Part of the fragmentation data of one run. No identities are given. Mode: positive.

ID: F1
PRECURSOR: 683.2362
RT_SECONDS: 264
[265.1613,0.104]  [243.1485,0.094]  [232.1269,0.100]  [221.1346,0.308]  [210.1131,0.096]  [199.1230,0.180]  [188.0982,0.103]  [177.1095,0.633]  [175.0948,0.075]  [168.1036,0.187]
[166.0861,0.119]  [155.0961,0.188]  [146.0911,0.265]  [144.0764,0.105]  [133.0832,1.000]  [131.0687,0.073]  [124.0785,0.343]  [117.0889,0.106]  [102.0655,0.179]  [89.0578,0.965]
[87.0426,0.206]  [80.0531,0.179]

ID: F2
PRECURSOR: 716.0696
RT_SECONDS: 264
[716.0673,0.198]  [254.1407,0.146]  [243.1480,0.136]  [232.1201,0.132]  [221.1297,0.288]  [210.1131,0.130]  [199.1217,0.203]  [190.1165,0.193]  [188.0997,0.134]  [177.1094,0.837]
[168.1052,0.215]  [166.0877,0.262]  [155.0956,0.154]  [146.0918,0.336]  [144.0742,0.174]  [133.0830,0.944]  [131.0685,0.143]  [124.0778,0.343]  [117.0894,0.186]  [102.0664,0.330]
[89.0579,1.000]  [87.0420,0.262]

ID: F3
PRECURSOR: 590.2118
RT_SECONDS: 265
[265.1580,0.075]  [254.1362,0.056]  [243.1464,0.063]  [232.1251,0.063]  [221.1341,0.219]  [199.1212,0.168]  [190.1164,0.070]  [188.0991,0.113]  [177.1085,0.610]  [175.0903,0.069]
[168.1038,0.191]  [166.0872,0.134]  [155.0962,0.157]  [146.0907,0.406]  [144.0740,0.108]  [133.0833,1.000]  [124.0783,0.438]  [117.0882,0.080]  [102.0659,0.415]  [89.0578,0.863]
[87.0423,0.182]  [80.0529,0.255]

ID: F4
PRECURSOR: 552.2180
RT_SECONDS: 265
[530.2144,0.120]  [529.2064,0.417]  [511.2034,0.129]  [413.2317,0.173]  [232.1242,0.158]  [221.1357,0.162]  [210.1147,0.122]  [199.1216,0.294]  [188.0984,0.153]  [177.1099,0.554]
[168.1055,0.210]  [166.0863,0.286]  [155.0965,0.264]  [146.0909,0.367]  [144.0746,0.217]  [133.0833,1.000]  [124.0787,0.551]  [117.0897,0.115]  [102.0664,0.519]  [89.0584,0.909]
[87.0431,0.197]  [80.0536,0.294]

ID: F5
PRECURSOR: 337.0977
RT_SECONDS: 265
[337.1001,1.000]  [335.2200,0.045]  [329.6709,0.051]  [321.2409,0.057]  [317.2015,0.055]  [312.0979,0.045]  [307.0658,0.057]  [287.0894,0.074]  [279.1480,0.045]  [277.2144,0.051]
[277.1717,0.049]  [241.1628,0.059]  [237.0967,0.059]  [235.1721,0.055]  [223.0412,0.110]  [221.1402,0.057]  [216.9232,0.051]  [211.0997,0.045]  [180.0714,0.045]  [176.9345,0.078]
[168.9801,0.063]  [159.0789,0.051]

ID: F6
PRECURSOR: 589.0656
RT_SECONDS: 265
[265.1613,0.057]  [243.1479,0.059]  [232.1292,0.058]  [221.1353,0.251]  [210.1152,0.084]  [199.1226,0.169]  [190.1182,0.078]  [188.1017,0.090]  [177.1092,0.486]  [168.1043,0.205]
[166.0891,0.114]  [155.0973,0.213]  [146.0911,0.297]  [144.0749,0.074]  [133.0838,1.000]  [131.0680,0.084]  [124.0787,0.417]  [117.0882,0.094]  [102.0661,0.377]  [89.0581,0.779]
[87.0423,0.187]  [80.0531,0.181]

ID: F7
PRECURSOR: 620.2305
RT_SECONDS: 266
[539.9993,0.274]  [393.9673,0.118]  [331.9478,0.097]  [287.9442,0.101]  [265.1612,0.120]  [221.1379,0.278]  [199.1221,0.153]  [190.1180,0.145]  [188.1016,0.103]  [177.1095,0.688]
[168.1051,0.208]  [166.0872,0.108]  [155.0976,0.204]  [146.0923,0.406]  [144.0749,0.097]  [133.0838,1.000]  [124.0791,0.600]  [117.0881,0.105]  [102.0658,0.347]  [89.0582,0.860]
[87.0429,0.170]  [80.0536,0.203]

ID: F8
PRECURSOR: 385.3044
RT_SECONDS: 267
[385.3054,1.000]  [383.2458,0.077]  [349.2850,0.084]  [329.1094,0.073]  [253.2007,0.082]  [230.1981,0.073]  [228.9005,0.091]  [213.1588,0.148]  [201.1846,0.075]  [187.1239,0.103]
[173.1295,0.101]  [159.1146,0.087]  [147.1109,0.103]  [145.0983,0.084]  [133.0995,0.070]  [132.0846,0.082]  [131.0843,0.138]  [128.0605,0.115]  [125.0988,0.094]  [123.1137,0.075]
[97.0997,0.087]  [84.0784,0.073]

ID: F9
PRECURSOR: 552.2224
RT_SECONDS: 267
[531.2161,0.116]  [530.2117,0.230]  [529.2074,0.944]  [511.1925,0.334]  [493.1955,0.104]  [431.2457,0.167]  [414.2390,0.111]  [413.2293,0.353]  [395.2198,0.151]  [221.1285,0.114]
[177.1083,0.501]  [168.1046,0.248]  [166.0869,0.101]  [155.0956,0.300]  [146.0921,0.383]  [133.0833,1.000]  [131.0673,0.097]  [124.0781,0.639]  [102.0670,0.580]  [89.0587,0.682]
[87.0425,0.140]  [80.0541,0.276]

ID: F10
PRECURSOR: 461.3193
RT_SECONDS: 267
[461.3157,1.000]  [458.3076,0.131]  [457.9297,0.088]  [409.2733,0.090]  [391.0961,0.071]  [383.0650,0.090]  [335.0008,0.071]  [329.1419,0.068]  [323.1002,0.061]  [303.1302,0.090]
[297.2025,0.068]  [285.0634,0.056]  [276.8812,0.068]  [222.1340,0.066]  [215.1749,0.061]  [197.1268,0.068]  [182.0871,0.068]  [169.1648,0.058]  [149.1234,0.073]  [135.0457,0.066]
[124.0746,0.073]  [89.0673,0.083]

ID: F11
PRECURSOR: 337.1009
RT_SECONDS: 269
[337.1010,1.000]  [331.2129,0.049]  [326.0606,0.057]  [315.1622,0.070]  [297.1482,0.140]  [282.3271,0.046]  [279.1394,0.057]  [276.0381,0.068]  [271.9857,0.044]  [253.0729,0.052]
[252.1302,0.042]  [245.1097,0.055]  [244.9381,0.042]  [243.1284,0.052]  [242.1373,0.068]  [233.1266,0.072]  [224.1255,0.059]  [214.0504,0.054]  [193.0766,0.049]  [174.0773,0.044]
[147.0736,0.050]  [144.1617,0.057]

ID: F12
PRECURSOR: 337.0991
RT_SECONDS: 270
[337.1001,1.000]  [327.0095,0.023]  [320.0735,0.024]  [318.1357,0.024]  [306.1672,0.036]  [297.1508,0.164]  [288.1382,0.038]  [263.1378,0.027]  [257.1475,0.028]  [247.0687,0.034]
[233.1276,0.036]  [231.0162,0.021]  [206.1166,0.026]  [206.0740,0.032]  [205.1542,0.026]  [200.9659,0.022]  [198.8925,0.023]  [158.1035,0.029]  [148.9214,0.021]  [144.0929,0.026]
[98.9725,0.028]  [83.0838,0.023]

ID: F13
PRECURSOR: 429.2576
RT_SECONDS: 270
[429.2548,1.000]  [395.0290,0.069]  [393.2804,0.066]  [385.1509,0.064]  [381.3232,0.066]  [375.2654,0.058]  [373.2701,0.060]  [357.1487,0.053]  [356.2619,0.091]  [346.1594,0.055]
[343.0099,0.066]  [325.8848,0.053]  [316.8935,0.053]  [294.9083,0.058]  [257.1930,0.055]  [256.9570,0.064]  [229.0188,0.055]  [227.2091,0.073]  [182.1276,0.064]  [136.1211,0.080]
[123.1204,0.080]  [81.0685,0.066]

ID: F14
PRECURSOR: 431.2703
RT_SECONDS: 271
[431.2712,1.000]  [429.2568,0.106]  [428.7652,0.021]  [412.2041,0.034]  [411.2053,0.021]  [395.2209,0.017]  [393.2105,0.021]  [381.0181,0.015]  [380.6871,0.017]  [373.2697,0.017]
[373.1747,0.017]  [369.1842,0.017]  [357.2601,0.018]  [354.1740,0.016]  [352.0923,0.015]  [282.0212,0.015]  [277.1083,0.017]  [275.8499,0.015]  [230.1191,0.014]  [216.9929,0.018]
[163.0754,0.016]  [124.0775,0.018]

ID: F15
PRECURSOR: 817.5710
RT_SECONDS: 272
[817.5717,0.199]  [800.5623,0.037]  [799.5629,0.060]  [391.2774,0.037]  [375.2764,0.021]  [374.2722,0.154]  [373.2685,0.573]  [357.2652,0.035]  [356.2614,0.252]  [355.2582,1.000]
[337.2475,0.034]  [319.2386,0.021]  [273.1816,0.021]  [247.1652,0.022]  [245.1506,0.043]  [213.1612,0.039]  [199.1462,0.024]

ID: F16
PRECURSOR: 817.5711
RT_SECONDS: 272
[817.5711,0.303]  [800.5634,0.049]  [799.5601,0.101]  [781.5497,0.023]  [391.2786,0.057]  [375.2741,0.022]  [374.2719,0.187]  [373.2684,0.692]  [357.2646,0.032]  [356.2616,0.252]
[355.2582,1.000]  [337.2484,0.044]  [247.1652,0.021]  [245.1499,0.040]  [227.1763,0.027]  [213.1604,0.044]  [199.1449,0.025]

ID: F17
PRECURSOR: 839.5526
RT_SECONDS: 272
[839.5533,0.215]  [633.4063,0.024]  [632.9080,0.039]  [632.4041,0.051]  [465.2456,0.037]  [449.2812,0.065]  [433.2779,0.040]  [432.2747,0.250]  [431.2710,1.000]  [374.2722,0.027]
[373.2690,0.045]  [356.2620,0.057]  [355.2584,0.107]

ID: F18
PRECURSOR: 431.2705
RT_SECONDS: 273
[431.2709,1.000]  [429.2220,0.026]  [419.7610,0.009]  [412.2184,0.025]  [411.2133,0.056]  [410.7562,0.017]  [401.7472,0.007]  [394.2075,0.015]  [393.2081,0.016]  [377.2373,0.019]
[373.2704,0.012]  [357.2692,0.010]  [356.2619,0.100]  [355.2575,0.121]  [337.2500,0.006]  [247.1636,0.008]  [245.1525,0.007]  [213.1591,0.009]  [199.1438,0.009]  [185.1281,0.008]
[183.1165,0.006]  [145.0991,0.006]

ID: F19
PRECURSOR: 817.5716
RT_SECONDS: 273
[817.5719,0.357]  [800.5647,0.054]  [799.5616,0.115]  [781.5510,0.026]  [391.2793,0.070]  [375.2755,0.024]  [374.2721,0.202]  [373.2688,0.760]  [357.2647,0.035]  [356.2617,0.252]
[355.2584,1.000]  [337.2480,0.044]  [245.1508,0.036]  [227.1759,0.022]  [213.1613,0.035]  [199.1460,0.023]

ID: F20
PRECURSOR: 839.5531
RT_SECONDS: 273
[839.5531,0.229]  [633.4067,0.022]  [632.9073,0.043]  [632.4044,0.044]  [465.2469,0.033]  [449.2804,0.054]  [433.2782,0.033]  [432.2744,0.243]  [431.2709,1.000]  [374.2726,0.025]
[373.2676,0.042]  [356.2616,0.053]  [355.2587,0.106]

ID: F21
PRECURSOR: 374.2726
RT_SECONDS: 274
[374.2745,0.088]  [357.2649,0.028]  [356.2616,0.311]  [355.2589,1.000]  [337.2476,0.067]  [319.2371,0.024]  [273.1812,0.038]  [254.1989,0.044]  [245.1509,0.073]  [239.1763,0.089]
[227.1745,0.049]  [227.1416,0.024]  [213.1603,0.047]  [199.1447,0.059]  [185.1295,0.044]  [173.1307,0.027]  [171.1152,0.039]  [159.1145,0.082]  [147.1155,0.034]  [145.0992,0.049]
[133.0989,0.027]  [119.0831,0.026]

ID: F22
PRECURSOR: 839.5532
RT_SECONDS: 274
[839.5510,0.170]  [632.9106,0.024]  [465.2459,0.023]  [449.2755,0.052]  [433.2754,0.046]  [432.2765,0.260]  [431.2716,1.000]  [427.3118,0.023]  [426.3161,0.020]  [374.2737,0.027]
[356.2609,0.060]  [355.2601,0.104]

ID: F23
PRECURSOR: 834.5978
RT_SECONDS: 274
[831.4625,0.021]  [818.5774,0.090]  [817.5757,0.201]  [632.9063,0.050]  [632.3999,0.065]  [465.2488,0.038]  [450.2886,0.032]  [449.2815,0.085]  [432.2741,0.125]  [431.2708,1.000]
[427.3166,0.079]  [426.3152,0.227]  [391.2809,0.080]  [375.2797,0.021]  [374.2758,0.074]  [373.2702,0.356]  [373.2242,0.028]  [356.2639,0.162]  [356.2204,0.029]  [355.2586,0.574]
[337.2412,0.043]  [177.1099,0.021]

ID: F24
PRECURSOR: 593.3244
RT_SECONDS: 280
[593.3282,0.213]  [591.3059,0.090]  [573.2742,0.053]  [469.2368,0.116]  [468.2432,0.292]  [344.1662,0.048]  [343.1656,0.096]  [304.1735,0.198]  [303.1656,1.000]  [221.1351,0.077]
[199.8580,0.050]  [199.1165,0.050]  [181.0989,0.078]  [180.0988,0.809]  [177.1087,0.177]  [166.0894,0.050]  [144.0754,0.052]  [133.0876,0.174]  [124.0782,0.160]  [111.0707,0.058]
[102.0636,0.066]  [89.0571,0.097]

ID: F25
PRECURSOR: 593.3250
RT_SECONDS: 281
[593.3225,0.297]  [591.3038,0.180]  [573.2734,0.071]  [470.2433,0.082]  [469.2479,0.123]  [468.2505,0.092]  [343.1549,0.200]  [309.1935,0.071]  [304.1700,0.335]  [303.1668,1.000]
[301.1479,0.095]  [283.1705,0.095]  [265.1620,0.076]  [229.9405,0.076]  [180.0999,0.670]  [177.1110,0.257]  [146.0923,0.260]  [133.0836,0.230]  [124.0727,0.089]  [89.0562,0.116]
[87.0413,0.099]  [80.0574,0.068]

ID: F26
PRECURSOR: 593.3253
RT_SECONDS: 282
[593.3338,0.328]  [591.3250,0.340]  [591.2579,0.158]  [544.6105,0.135]  [468.2417,0.273]  [347.4213,0.123]  [343.1609,0.194]  [309.1918,0.126]  [304.1645,0.328]  [303.1659,0.959]
[227.1071,0.129]  [210.1110,0.138]  [197.1085,0.123]  [180.0994,1.000]  [177.1089,0.352]  [164.0695,0.158]  [155.0975,0.199]  [133.0836,0.308]  [124.0777,0.302]  [102.0657,0.138]
[89.0596,0.405]  [80.0524,0.138]

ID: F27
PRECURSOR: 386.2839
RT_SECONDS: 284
[386.2820,1.000]  [384.2771,0.106]  [368.1459,0.100]  [364.9612,0.074]  [363.1663,0.098]  [355.1808,0.069]  [347.0107,0.077]  [341.0214,0.074]  [337.2001,0.098]  [337.0444,0.077]
[331.7852,0.077]  [325.9907,0.090]  [313.1099,0.095]  [165.1561,0.077]  [152.9734,0.074]  [145.0986,0.063]  [125.0227,0.100]  [120.0276,0.077]  [115.0341,0.082]  [95.0832,0.119]
[85.0269,0.087]  [81.0686,0.108]

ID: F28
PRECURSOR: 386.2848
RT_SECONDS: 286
[386.2857,1.000]  [384.2616,0.068]  [374.9927,0.054]  [371.0680,0.065]  [364.8994,0.065]  [362.9454,0.072]  [353.1191,0.061]  [350.9786,0.056]  [334.1571,0.072]  [327.2052,0.059]
[298.8917,0.054]  [279.3494,0.056]  [244.8168,0.068]  [226.2217,0.054]  [207.1243,0.135]  [197.9929,0.065]  [183.1706,0.072]  [165.1624,0.106]  [149.0069,0.054]  [137.1271,0.054]
[109.0985,0.117]  [95.0817,0.081]

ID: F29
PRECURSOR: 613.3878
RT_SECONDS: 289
[595.3713,0.096]  [577.3582,0.184]  [560.3536,0.060]  [559.3511,0.122]  [541.3368,0.057]  [401.3336,0.193]  [384.3281,0.309]  [383.3254,1.000]  [365.3173,0.217]  [355.3327,0.076]
[254.2014,0.051]  [232.1234,0.062]  [213.1647,0.048]  [201.1614,0.074]  [187.1466,0.058]  [177.1066,0.105]  [177.0421,0.067]  [161.1310,0.069]  [146.0910,0.073]  [141.0192,0.116]
[133.0837,0.149]  [89.0588,0.113]

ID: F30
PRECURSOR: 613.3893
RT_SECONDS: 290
[595.3802,0.073]  [577.3611,0.141]  [575.3142,0.064]  [559.3582,0.111]  [402.3456,0.120]  [401.3371,0.202]  [384.3274,0.357]  [383.3264,1.000]  [366.3210,0.100]  [365.3162,0.312]
[355.3414,0.082]  [255.2082,0.074]  [253.1897,0.062]  [221.1145,0.067]  [215.1735,0.059]  [201.1659,0.146]  [177.1111,0.156]  [177.0368,0.064]  [175.1301,0.082]  [141.0173,0.103]
[133.0852,0.185]  [89.0577,0.123]

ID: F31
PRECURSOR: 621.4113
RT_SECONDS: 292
[621.4114,1.000]  [558.0118,0.129]  [539.9995,0.362]  [477.9868,0.154]  [475.9875,0.144]  [455.9806,0.110]  [415.9646,0.082]  [413.9708,0.094]  [393.9672,0.212]  [351.9565,0.081]
[349.9608,0.075]  [331.9486,0.087]  [329.9547,0.093]  [289.9395,0.147]  [287.9415,0.117]  [274.9271,0.132]  [269.9360,0.109]  [267.9436,0.075]  [265.9411,0.071]  [247.9291,0.153]
[246.9201,0.092]  [245.9332,0.293]

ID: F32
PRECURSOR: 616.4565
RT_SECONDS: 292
[599.0871,0.354]  [598.1941,0.281]  [540.0065,0.604]  [511.2018,0.305]  [475.9973,0.329]  [413.9725,0.774]  [393.9755,0.500]  [384.3390,0.335]  [383.3296,0.762]  [354.9254,0.293]
[351.9575,0.390]  [311.9517,0.378]  [287.9437,0.445]  [247.9284,0.476]  [246.9174,0.317]  [245.9346,1.000]  [243.9374,0.537]  [168.9723,0.287]  [133.0852,0.317]  [124.0793,0.317]
[117.0885,0.342]  [89.0580,0.317]

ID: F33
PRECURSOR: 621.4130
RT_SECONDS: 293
[621.4130,1.000]  [558.0156,0.144]  [541.0062,0.069]  [539.9982,0.401]  [477.9846,0.163]  [475.9888,0.191]  [455.9800,0.111]  [415.9683,0.065]  [413.9782,0.102]  [393.9649,0.163]
[331.9489,0.172]  [311.9419,0.082]  [290.9265,0.081]  [289.9375,0.098]  [274.9284,0.077]  [269.9341,0.084]  [267.9389,0.070]  [247.9268,0.141]  [246.9157,0.092]  [245.9345,0.125]
[229.9192,0.081]  [204.9708,0.063]

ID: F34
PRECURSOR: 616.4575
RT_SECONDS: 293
[616.4579,0.730]  [599.4388,0.770]  [559.3683,0.470]  [558.0203,0.430]  [540.0020,0.840]  [477.9795,0.480]  [475.9861,0.450]  [413.9742,0.670]  [349.9627,0.750]  [331.9470,0.510]
[329.9536,0.460]  [311.9457,0.570]  [291.8673,0.390]  [289.9373,0.560]  [287.9405,1.000]  [285.9483,0.750]  [267.9423,0.470]  [248.9117,0.670]  [247.9243,0.480]  [245.9354,0.780]
[117.0898,0.600]  [89.0612,0.880]

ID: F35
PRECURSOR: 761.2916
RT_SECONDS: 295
[759.2809,0.284]  [700.1804,0.122]  [668.3787,0.105]  [601.3385,0.115]  [588.0688,0.105]  [584.2400,0.162]  [583.2545,0.159]  [518.7653,0.101]  [492.9572,0.105]  [476.1660,0.213]
[475.1642,1.000]  [436.1935,0.112]  [429.9665,0.112]  [390.7231,0.112]  [379.4226,0.108]  [325.2216,0.132]  [299.1358,0.578]  [284.1179,0.152]  [282.1477,0.115]  [265.1677,0.101]
[188.1069,0.108]  [122.0627,0.115]

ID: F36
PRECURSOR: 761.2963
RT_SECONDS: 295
[759.2764,0.199]  [751.4537,0.164]  [742.1380,0.120]  [707.2789,0.108]  [659.3336,0.094]  [586.2728,0.161]  [585.2586,0.102]  [583.2564,0.161]  [534.6481,0.094]  [495.0806,0.091]
[476.1618,0.544]  [475.1670,1.000]  [475.0780,0.099]  [460.1602,0.096]  [449.7084,0.111]  [337.2711,0.158]  [300.1399,0.377]  [299.1339,0.839]  [297.1212,0.211]  [239.0735,0.091]
[144.0754,0.088]  [102.0644,0.102]

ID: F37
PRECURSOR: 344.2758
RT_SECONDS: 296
[344.2762,1.000]  [337.2116,0.071]  [309.0649,0.079]  [307.0822,0.076]  [300.9913,0.071]  [300.9022,0.088]  [296.9034,0.065]  [291.2235,0.076]  [287.0365,0.088]  [283.7231,0.085]
[252.9424,0.093]  [240.8159,0.065]  [240.2262,0.099]  [229.1568,0.085]  [227.9742,0.082]  [220.1379,0.071]  [163.0823,0.065]  [117.0672,0.068]  [111.0442,0.068]  [105.0297,0.065]
[85.0273,0.260]  [83.0855,0.144]

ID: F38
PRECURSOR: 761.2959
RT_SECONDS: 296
[759.2728,0.125]  [738.9958,0.070]  [583.2561,0.122]  [571.2665,0.082]  [476.1658,0.086]  [475.1661,0.909]  [457.1528,0.109]  [370.9280,0.077]  [370.3199,0.079]  [300.1390,0.116]
[299.1340,1.000]  [297.1226,0.082]  [287.1400,0.082]  [285.1238,0.079]  [279.1374,0.109]  [253.1361,0.170]  [241.1321,0.283]  [225.1035,0.102]  [211.0800,0.068]  [190.0844,0.066]
[184.0704,0.107]  [144.0749,0.073]

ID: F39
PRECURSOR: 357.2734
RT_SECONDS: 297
[357.2755,1.000]  [355.2610,0.244]  [355.1482,0.091]  [347.1672,0.098]  [336.1463,0.101]  [332.2162,0.088]  [325.6993,0.127]  [305.0952,0.114]  [291.1163,0.085]  [289.1562,0.111]
[288.9216,0.094]  [274.0769,0.088]  [224.0963,0.094]  [201.1722,0.098]  [198.0899,0.104]  [195.0819,0.147]  [159.0898,0.098]  [132.1030,0.088]  [131.0546,0.088]  [109.0989,0.081]
[102.9526,0.088]  [95.0808,0.085]

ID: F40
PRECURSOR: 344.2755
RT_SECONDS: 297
[344.2750,1.000]  [342.2573,0.052]  [337.1005,0.048]  [326.2549,0.057]  [309.2629,0.073]  [305.1443,0.059]  [305.0538,0.048]  [298.0486,0.048]  [280.1419,0.050]  [262.9992,0.061]
[255.1156,0.084]  [241.2408,0.079]  [240.2319,0.138]  [235.0117,0.066]  [217.1014,0.052]  [190.9056,0.050]  [171.0385,0.057]  [163.0683,0.084]  [136.0584,0.061]  [117.9951,0.075]
[95.0147,0.048]  [85.0262,0.222]

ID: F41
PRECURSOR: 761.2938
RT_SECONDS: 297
[761.3027,0.110]  [759.3035,0.089]  [758.5922,0.080]  [697.6048,0.098]  [655.1532,0.084]  [641.2629,0.087]  [585.2419,0.091]  [583.2316,0.082]  [477.1746,0.159]  [476.1675,0.183]
[475.1712,0.843]  [475.0099,0.077]  [435.0232,0.077]  [385.1082,0.080]  [339.1353,0.087]  [301.1400,0.089]  [300.1855,0.077]  [300.1400,0.115]  [299.1378,1.000]  [241.1322,0.134]
[221.1131,0.096]  [184.0749,0.166]

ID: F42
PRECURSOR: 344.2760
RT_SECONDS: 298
[344.2734,1.000]  [342.2530,0.124]  [337.8669,0.068]  [334.1407,0.073]  [326.2620,0.086]  [325.2567,0.068]  [325.2386,0.063]  [325.0261,0.073]  [317.1822,0.068]  [315.0331,0.078]
[314.9818,0.071]  [311.0309,0.084]  [309.9777,0.099]  [308.9935,0.091]  [294.1387,0.068]  [294.0374,0.071]  [289.2078,0.063]  [283.2592,0.066]  [240.2242,0.114]  [207.9987,0.058]
[181.9772,0.066]  [85.0271,0.268]

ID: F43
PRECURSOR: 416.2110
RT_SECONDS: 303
[416.2094,0.021]  [135.0789,0.143]  [120.0873,0.120]  [119.0838,1.000]  [107.0829,0.031]

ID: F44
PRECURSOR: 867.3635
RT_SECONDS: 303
[861.2543,0.021]  [828.4736,0.021]  [777.5150,0.021]  [751.1127,0.024]  [740.4655,0.021]  [697.0128,0.021]  [537.1436,0.029]  [489.1340,0.021]  [456.1493,0.034]  [455.1624,0.166]
[454.2873,0.024]  [454.1644,0.317]  [453.1613,1.000]  [453.0762,0.028]  [438.1901,0.033]  [437.1931,0.054]  [395.0066,0.026]  [287.1703,0.023]  [208.0968,0.020]  [136.0226,0.027]

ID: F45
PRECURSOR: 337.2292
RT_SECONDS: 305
[337.2275,1.000]  [335.0814,0.198]  [331.2162,0.241]  [320.1708,0.233]  [317.1655,0.207]  [302.0003,0.276]  [298.6738,0.181]  [293.0721,0.259]  [257.1470,0.259]  [253.0383,0.207]
[236.0261,0.302]  [213.1084,0.233]  [202.0791,0.207]  [196.0326,0.241]  [189.0084,0.207]  [187.0612,0.198]  [181.2230,0.250]  [177.0568,0.310]  [176.0440,0.310]  [127.0365,0.207]
[99.9858,0.164]  [95.0837,0.207]

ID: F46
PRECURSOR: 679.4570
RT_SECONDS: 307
[679.4523,1.000]  [663.0333,0.059]  [660.0078,0.059]  [651.7957,0.100]  [619.0270,0.095]  [610.0989,0.063]  [538.5241,0.078]  [499.4620,0.059]  [453.4218,0.054]  [353.1961,0.054]
[343.2061,0.063]  [333.3878,0.074]  [324.1772,0.071]  [243.1339,0.056]  [181.9433,0.059]  [177.1117,0.086]  [141.0340,0.059]  [127.0337,0.065]  [124.0801,0.058]  [118.0951,0.056]
[89.0561,0.078]  [81.0667,0.056]

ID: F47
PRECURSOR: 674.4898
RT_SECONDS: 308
[671.0314,0.944]  [629.8271,0.604]  [606.9849,0.717]  [601.0472,0.528]  [569.0610,0.547]  [536.6559,0.604]  [507.1172,0.509]  [505.5001,0.528]  [490.9868,1.000]  [465.2413,0.585]
[414.4842,0.793]  [403.0173,0.547]  [321.1203,0.566]  [315.0120,0.509]  [296.1727,0.491]  [253.1294,0.491]  [221.1394,1.000]  [199.1232,0.905]  [184.0645,0.830]  [175.1163,0.491]
[168.1006,0.604]  [80.0564,0.698]

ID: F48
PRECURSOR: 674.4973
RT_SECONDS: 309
[674.5057,0.828]  [670.8704,0.672]  [657.4741,0.531]  [641.9938,0.484]  [634.9637,0.422]  [614.8904,0.547]  [608.0431,0.422]  [551.2872,0.469]  [529.1277,0.656]  [517.0068,0.453]
[451.3354,0.453]  [446.1357,0.469]  [429.0993,0.578]  [337.1227,0.469]  [299.1414,0.422]  [268.0520,0.594]  [232.1204,0.531]  [212.1316,0.469]  [177.1118,1.000]  [147.0383,0.547]
[136.9201,0.406]  [133.0857,0.453]

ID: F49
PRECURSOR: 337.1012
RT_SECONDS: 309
[337.1014,1.000]  [335.2099,0.027]  [331.2050,0.039]  [326.8908,0.031]  [320.9330,0.049]  [289.9294,0.043]  [275.1769,0.028]  [269.9338,0.023]  [265.0041,0.033]  [260.9047,0.028]
[258.9050,0.032]  [249.9979,0.034]  [236.9217,0.027]  [232.0255,0.026]  [229.0924,0.037]  [226.9950,0.043]  [224.9253,0.023]  [169.0181,0.027]  [145.1015,0.027]  [126.0226,0.049]
[116.0497,0.031]  [81.0680,0.024]

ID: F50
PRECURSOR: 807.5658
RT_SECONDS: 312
[807.5699,0.073]  [805.5289,0.043]  [778.0435,0.022]  [450.2616,0.035]  [449.2567,0.075]  [434.2865,0.104]  [433.2894,0.376]  [431.2459,0.034]  [417.2841,0.028]  [416.2766,0.230]
[416.2372,0.027]  [415.2785,1.000]  [415.2086,0.023]  [414.2448,0.020]  [375.2849,0.023]  [358.2853,0.048]  [357.2743,0.170]  [355.2529,0.039]  [350.8872,0.026]  [334.0940,0.021]
[190.0423,0.025]

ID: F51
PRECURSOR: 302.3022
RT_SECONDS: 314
[302.3024,1.000]  [300.1919,0.119]  [284.2951,0.122]  [282.2741,0.079]  [276.9461,0.048]  [272.9579,0.057]  [250.8629,0.110]  [233.0697,0.085]  [230.8759,0.048]  [216.9254,0.051]
[207.0425,0.045]  [196.1421,0.059]  [173.9536,0.057]  [155.0301,0.057]  [153.1937,0.119]  [148.0541,0.062]  [137.0093,0.068]  [109.0620,0.059]  [106.0822,0.091]  [102.0327,0.068]
[95.0134,0.082]

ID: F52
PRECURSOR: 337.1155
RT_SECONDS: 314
[335.1749,0.838]  [325.9822,0.703]  [325.0308,0.757]  [321.2539,0.865]  [291.1823,0.568]  [280.1565,0.621]  [277.1417,0.594]  [263.1469,0.919]  [253.1200,0.675]  [242.0075,0.568]
[241.9003,0.540]  [229.0286,0.730]  [181.0827,0.649]  [171.1140,1.000]  [163.8380,0.919]  [159.0854,0.730]  [159.0256,0.675]  [151.0410,0.703]  [145.1222,0.621]  [111.1144,0.703]
[95.0600,0.594]  [85.0278,0.919]

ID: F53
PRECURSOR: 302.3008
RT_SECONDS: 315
[302.3000,1.000]  [284.2971,0.109]  [283.2648,0.031]  [283.1451,0.051]  [279.0177,0.045]  [273.1240,0.047]  [271.0556,0.045]  [251.1954,0.041]  [249.0509,0.047]  [248.9725,0.068]
[239.0746,0.051]  [222.9361,0.072]  [219.0191,0.064]  [212.9491,0.037]  [187.9991,0.053]  [175.0674,0.070]  [160.0236,0.047]  [135.1164,0.039]  [112.9854,0.057]  [111.1184,0.043]
[102.0924,0.031]  [80.9311,0.033]

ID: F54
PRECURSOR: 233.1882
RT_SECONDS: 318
[233.1863,1.000]  [229.1112,0.075]  [217.1562,0.156]  [214.9104,0.084]  [211.9772,0.075]  [210.9534,0.087]  [198.9908,0.084]  [193.9488,0.062]  [191.0839,0.065]  [190.9661,0.059]
[168.9434,0.050]  [167.9483,0.081]  [144.9845,0.097]  [133.0962,0.069]  [111.0439,0.090]  [108.0648,0.093]  [99.9905,0.100]  [85.0270,0.081]

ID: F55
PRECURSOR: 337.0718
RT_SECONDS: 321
[335.1875,0.543]  [335.1172,1.000]  [330.9160,0.543]  [320.1424,0.686]  [309.1819,0.943]  [298.1217,0.514]  [290.0280,0.629]  [282.1410,0.943]  [281.9382,0.743]  [271.0083,0.572]
[266.9561,0.572]  [265.1303,0.714]  [257.2504,0.543]  [255.9415,0.658]  [247.1304,0.629]  [247.0368,0.658]  [232.0448,0.572]  [174.9036,0.658]  [115.9986,0.514]  [109.0971,0.629]
[108.0939,0.915]  [99.9838,0.800]

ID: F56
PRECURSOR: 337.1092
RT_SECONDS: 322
[335.2140,1.000]  [335.1759,0.710]  [318.0180,0.579]  [303.0835,0.710]  [295.0569,0.579]  [271.0498,0.605]  [270.0439,0.816]  [266.9982,0.500]  [239.1140,0.631]  [237.0007,0.658]
[221.1172,0.553]  [206.9328,0.473]  [201.1244,0.605]  [201.0831,0.605]  [193.0071,0.553]  [182.1022,0.658]  [179.0710,0.605]  [173.8811,0.579]  [135.0636,0.553]  [128.0621,0.684]
[109.1021,0.473]

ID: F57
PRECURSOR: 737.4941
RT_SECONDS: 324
[737.4937,1.000]  [718.0008,0.035]  [710.1595,0.031]  [686.8647,0.032]  [682.9971,0.033]  [662.1996,0.031]  [591.3307,0.033]  [562.2518,0.029]  [561.0253,0.029]  [545.0500,0.029]
[539.0977,0.044]  [507.7015,0.030]  [448.2196,0.038]  [408.6626,0.029]  [408.2181,0.029]  [387.1900,0.031]  [342.0799,0.030]  [325.2915,0.038]  [312.8771,0.030]  [311.0083,0.031]
[149.0205,0.030]  [117.0884,0.032]

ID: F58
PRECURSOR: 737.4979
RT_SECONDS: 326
[737.4925,1.000]  [722.4470,0.020]  [674.9999,0.022]  [661.2444,0.021]  [652.0391,0.023]  [648.6081,0.027]  [646.1134,0.026]  [594.5807,0.031]  [548.4822,0.023]  [454.9767,0.020]
[370.8737,0.021]  [324.8459,0.020]  [313.1972,0.024]  [306.2041,0.020]  [305.1601,0.020]  [195.0703,0.020]  [184.0670,0.021]  [163.1079,0.020]  [134.9978,0.037]  [120.0809,0.020]
[118.0915,0.020]  [104.1010,0.030]

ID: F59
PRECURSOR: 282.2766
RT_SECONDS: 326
[282.2770,1.000]  [280.1265,0.063]  [266.2433,0.065]  [255.7828,0.068]  [249.0292,0.098]  [210.1270,0.068]  [202.0172,0.060]  [199.1643,0.080]  [189.1692,0.065]  [187.9661,0.105]
[166.1615,0.058]  [165.1618,0.063]  [149.1292,0.058]  [141.0929,0.073]  [139.0759,0.070]  [136.0414,0.063]  [128.1149,0.068]  [120.9901,0.080]  [115.0760,0.110]  [111.1135,0.055]
[104.0738,0.063]  [81.0706,0.073]

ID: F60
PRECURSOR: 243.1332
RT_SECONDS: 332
[243.1340,1.000]  [235.2444,0.026]  [226.1953,0.022]  [224.1498,0.022]  [206.0055,0.049]  [197.0154,0.020]  [184.9775,0.025]  [184.8940,0.036]  [145.0996,0.029]  [125.0298,0.025]
[86.0989,0.055]

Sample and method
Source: Homo sapiens
MS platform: impact
Preparation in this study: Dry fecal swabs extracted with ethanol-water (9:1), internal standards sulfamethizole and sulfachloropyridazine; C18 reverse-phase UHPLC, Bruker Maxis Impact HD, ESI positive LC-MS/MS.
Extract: ethanol-water (9:1)
Material: feces
Time: day 2
Clinical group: healthy
Method: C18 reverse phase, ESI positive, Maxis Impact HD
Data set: Malawi Legume Study
